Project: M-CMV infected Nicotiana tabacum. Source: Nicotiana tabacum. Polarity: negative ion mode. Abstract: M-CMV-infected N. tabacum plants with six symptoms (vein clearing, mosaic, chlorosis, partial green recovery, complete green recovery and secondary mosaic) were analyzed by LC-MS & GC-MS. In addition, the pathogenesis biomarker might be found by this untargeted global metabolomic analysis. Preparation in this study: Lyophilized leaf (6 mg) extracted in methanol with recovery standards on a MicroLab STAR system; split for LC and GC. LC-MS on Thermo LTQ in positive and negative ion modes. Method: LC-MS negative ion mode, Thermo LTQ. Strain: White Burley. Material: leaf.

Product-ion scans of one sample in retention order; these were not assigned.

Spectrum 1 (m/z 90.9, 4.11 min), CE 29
61.9	1
72.9	2
90.7	999

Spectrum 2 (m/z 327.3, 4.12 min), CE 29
155.1	49
165.1	47
171.0	727
172.0	101
197.1	46
201.1	100
209.0	141
210.2	42
211.0	396
212.1	51
221.1	115
229.0	999
230.1	135
239.1	189
247.3	70
273.1	57
291.2	791
292.2	161
308.2	60
309.2	404
310.3	60

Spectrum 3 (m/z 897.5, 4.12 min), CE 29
341.1	261
553.4	182
563.4	277
568.5	485
602.7	288
741.3	470
834.7	336
838.4	468
844.6	698
852.1	586
852.7	523
863.6	359
864.5	876
865.4	253
866.6	732
874.0	829
878.5	749
879.1	585
880.5	375
881.6	999
883.6	480
886.6	848

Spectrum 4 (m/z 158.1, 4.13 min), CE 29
157.0	54
158.0	999

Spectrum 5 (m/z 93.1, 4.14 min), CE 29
92.8	999

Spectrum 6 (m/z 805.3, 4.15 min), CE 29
773.4	999
774.4	163

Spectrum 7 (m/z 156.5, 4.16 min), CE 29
82.0	1
113.8	1
127.0	1
139.1	1
156.3	999

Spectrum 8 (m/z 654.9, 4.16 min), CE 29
327.2	999

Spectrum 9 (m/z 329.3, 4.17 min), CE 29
171.0	229
172.0	217
209.2	93
210.2	181
211.2	289
212.1	515
213.1	58
221.1	68
222.1	173
229.1	573
230.0	999
231.1	131
239.1	65
240.2	170
248.1	76
274.3	68
292.2	898
293.3	115
310.1	325
311.2	50

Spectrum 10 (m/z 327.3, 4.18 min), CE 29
155.0	44
165.0	45
171.0	404
193.2	42
209.1	162
211.0	483
212.1	53
221.0	171
227.1	41
229.1	999
230.2	119
239.0	173
247.2	60
273.1	52
291.2	629
292.3	120
309.1	221
310.3	49

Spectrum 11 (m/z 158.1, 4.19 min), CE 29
157.2	206
158.1	999

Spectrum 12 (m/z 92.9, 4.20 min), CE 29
60.9	4
73.9	5
92.8	999

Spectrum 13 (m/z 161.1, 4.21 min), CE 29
58.8	219
70.8	85
72.8	561
82.8	196
84.7	156
86.8	73
88.9	350
96.8	337
98.8	91
100.8	490
102.8	85
112.9	543
114.3	87
114.9	142
116.7	830
129.1	61
130.7	976
131.8	55
132.8	999
141.9	49
142.9	229
161.0	301

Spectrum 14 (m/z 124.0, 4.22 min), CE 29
59.9	111
61.7	591
79.6	657
90.8	143
92.0	182
92.8	72
96.8	111
103.9	201
104.9	347
105.9	159
123.9	999

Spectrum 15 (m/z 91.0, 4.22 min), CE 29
75.9	1
90.7	999

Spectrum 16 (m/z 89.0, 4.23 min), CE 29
87.7	158
88.7	999

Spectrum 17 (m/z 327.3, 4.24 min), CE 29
155.1	50
171.0	778
172.1	63
182.9	125
196.9	49
201.2	175
209.1	113
211.0	373
212.0	54
212.9	83
221.0	123
229.0	823
230.2	94
239.0	179
241.1	137
247.3	68
273.1	137
291.2	847
292.2	168
308.3	66
309.2	999
310.3	182

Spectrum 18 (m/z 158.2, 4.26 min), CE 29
157.1	158
158.1	999

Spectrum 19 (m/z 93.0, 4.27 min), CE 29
91.9	47
92.8	999

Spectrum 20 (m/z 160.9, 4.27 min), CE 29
58.8	200
70.8	68
72.7	532
82.8	126
84.9	124
88.8	339
96.8	365
98.8	102
100.9	525
102.8	104
112.8	645
114.8	226
116.3	127
116.9	891
128.9	68
130.2	192
130.9	999
132.2	106
132.9	982
140.8	67
143.0	350
161.0	378

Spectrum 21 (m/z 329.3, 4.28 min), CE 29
144.9	40
169.1	54
183.0	420
184.2	60
195.1	88
293.2	119
310.6	119
311.3	999
312.3	214

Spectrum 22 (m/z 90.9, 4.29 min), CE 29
71.0	1
72.9	1
90.7	999

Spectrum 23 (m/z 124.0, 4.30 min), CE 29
59.7	76
61.7	847
79.6	627
80.8	53
90.7	137
91.8	46
103.8	115
104.8	254
105.8	68
123.9	999

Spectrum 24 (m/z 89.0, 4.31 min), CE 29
87.8	122
88.8	999

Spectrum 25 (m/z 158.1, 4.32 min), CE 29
157.1	199
158.0	999

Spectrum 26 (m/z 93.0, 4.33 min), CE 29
91.8	42
92.7	999

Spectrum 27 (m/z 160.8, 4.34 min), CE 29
58.6	156
70.9	87
72.9	397
80.8	48
82.8	135
84.8	72
86.9	70
88.9	276
96.9	233
98.8	165
100.8	383
112.8	407
114.8	180
116.1	102
116.8	609
124.7	53
129.9	114
131.0	999
132.9	792
142.2	41
142.9	216
161.0	229

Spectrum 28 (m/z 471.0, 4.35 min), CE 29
357.6	91
373.3	999
426.6	41
453.4	44

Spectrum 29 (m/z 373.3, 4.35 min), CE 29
171.0	999
171.9	79
201.0	44
324.3	64
329.2	50
342.2	146
355.3	358
356.3	114

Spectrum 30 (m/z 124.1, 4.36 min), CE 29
59.8	34
61.7	831
79.5	781
80.8	41
90.7	132
91.6	45
96.9	93
103.8	81
104.9	319
105.7	53
123.8	999

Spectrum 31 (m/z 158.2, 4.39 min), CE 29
157.1	209
158.1	999

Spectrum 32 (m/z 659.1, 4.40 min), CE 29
329.3	999

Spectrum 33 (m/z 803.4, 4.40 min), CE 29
771.4	999
772.4	228

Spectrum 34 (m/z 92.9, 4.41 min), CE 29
61.9	1
92.8	999

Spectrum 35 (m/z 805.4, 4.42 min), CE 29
771.5	999
772.4	407
773.4	105

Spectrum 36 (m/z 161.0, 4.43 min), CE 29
58.7	217
70.7	75
72.9	391
74.7	42
82.8	208
84.8	195
88.8	385
96.9	319
98.9	84
100.7	462
102.8	50
112.9	470
115.0	181
116.1	106
116.8	813
124.8	74
130.8	999
132.8	849
141.0	64
142.4	67
143.0	186
160.9	399

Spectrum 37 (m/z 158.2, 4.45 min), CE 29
112.9	8
158.1	999

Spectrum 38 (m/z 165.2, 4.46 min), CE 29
59.8	83
60.7	81
73.8	127
74.7	246
84.8	103
92.8	236
100.1	94
100.8	192
101.8	208
102.9	153
118.8	115
120.8	270
132.8	275
133.9	178
135.0	90
135.9	172
137.0	809
146.8	999
148.0	201
148.9	470
149.8	81
164.9	237

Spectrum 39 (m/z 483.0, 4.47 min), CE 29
179.0	50
234.2	51
242.3	70
310.4	41
329.1	50
341.3	47
395.3	87
401.3	58
438.4	209
439.2	999
448.1	43
450.3	96
451.2	73
452.4	46
455.3	45
463.4	65
464.1	73
465.3	48

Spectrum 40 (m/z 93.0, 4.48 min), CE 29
92.0	58
92.8	999

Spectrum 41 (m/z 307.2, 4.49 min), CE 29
185.0	227
209.1	79
211.0	55
234.9	375
289.2	999
290.1	63

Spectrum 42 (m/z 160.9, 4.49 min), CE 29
58.9	186
72.7	522
82.8	105
84.8	86
86.8	132
88.8	308
96.8	309
98.8	80
100.8	442
102.9	51
112.8	430
114.8	258
115.8	77
116.8	942
117.8	54
125.0	69
128.8	47
130.0	174
130.9	836
132.8	999
142.9	244
161.0	135

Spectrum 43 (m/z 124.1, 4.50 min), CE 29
59.8	58
60.7	105
61.6	839
79.6	798
90.7	125
91.7	77
92.8	107
97.0	130
103.7	159
104.7	369
105.8	102
123.8	999

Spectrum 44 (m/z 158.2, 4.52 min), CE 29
112.0	7
114.9	12
158.1	999

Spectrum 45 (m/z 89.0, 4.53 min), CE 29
87.7	162
88.8	999

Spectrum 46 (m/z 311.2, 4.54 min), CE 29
156.9	48
267.1	799
268.2	127
284.3	130
292.1	194
293.1	999
294.2	640

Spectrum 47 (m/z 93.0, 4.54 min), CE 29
62.0	1
92.8	999

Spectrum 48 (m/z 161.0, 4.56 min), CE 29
58.8	216
72.9	369
82.8	144
84.7	171
86.9	107
88.9	349
96.8	320
98.8	151
100.7	447
102.9	68
112.9	283
114.9	237
116.1	115
116.8	824
124.8	48
128.9	48
129.9	102
130.8	801
132.8	999
142.9	168
161.0	228

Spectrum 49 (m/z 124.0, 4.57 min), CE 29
59.9	67
60.7	61
61.8	773
69.0	31
79.0	59
79.7	562
90.9	157
91.7	97
96.8	54
104.6	222
105.8	34
123.8	999

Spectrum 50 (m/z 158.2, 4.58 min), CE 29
114.1	6
114.9	17
158.1	999

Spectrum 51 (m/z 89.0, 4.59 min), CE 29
87.7	132
88.7	999

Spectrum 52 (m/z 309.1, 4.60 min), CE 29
171.1	86
290.2	43
291.1	999

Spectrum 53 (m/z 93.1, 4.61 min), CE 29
61.9	1
72.9	3
92.8	999

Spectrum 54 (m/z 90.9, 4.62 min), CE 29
70.9	1
88.0	1
90.9	999

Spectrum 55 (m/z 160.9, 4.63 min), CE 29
58.7	151
70.8	73
72.7	408
82.8	253
84.9	143
86.8	77
88.8	384
96.7	274
98.7	161
100.8	600
102.9	61
112.8	534
114.8	204
116.1	93
116.8	877
124.9	48
128.7	69
129.8	78
130.8	999
132.7	981
142.9	240
160.9	249

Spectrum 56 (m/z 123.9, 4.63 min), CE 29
59.9	73
61.7	654
68.9	45
78.7	86
79.7	729
90.8	107
91.8	50
92.9	63
97.0	32
103.7	152
104.9	242
123.9	999

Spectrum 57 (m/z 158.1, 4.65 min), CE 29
111.8	14
112.9	11
114.0	5
115.0	9
128.9	8
158.0	999

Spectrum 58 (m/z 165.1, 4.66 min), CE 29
60.9	81
73.8	209
74.9	245
75.9	88
86.7	117
92.9	329
99.8	93
100.7	220
101.8	182
102.9	112
121.0	290
131.8	130
132.9	369
133.9	186
134.9	87
136.0	253
137.0	773
146.9	999
147.8	130
148.9	601
150.0	92
165.0	274

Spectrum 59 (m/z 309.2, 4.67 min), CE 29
211.1	112
291.2	999

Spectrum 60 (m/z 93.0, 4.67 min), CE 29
91.8	40
92.8	999
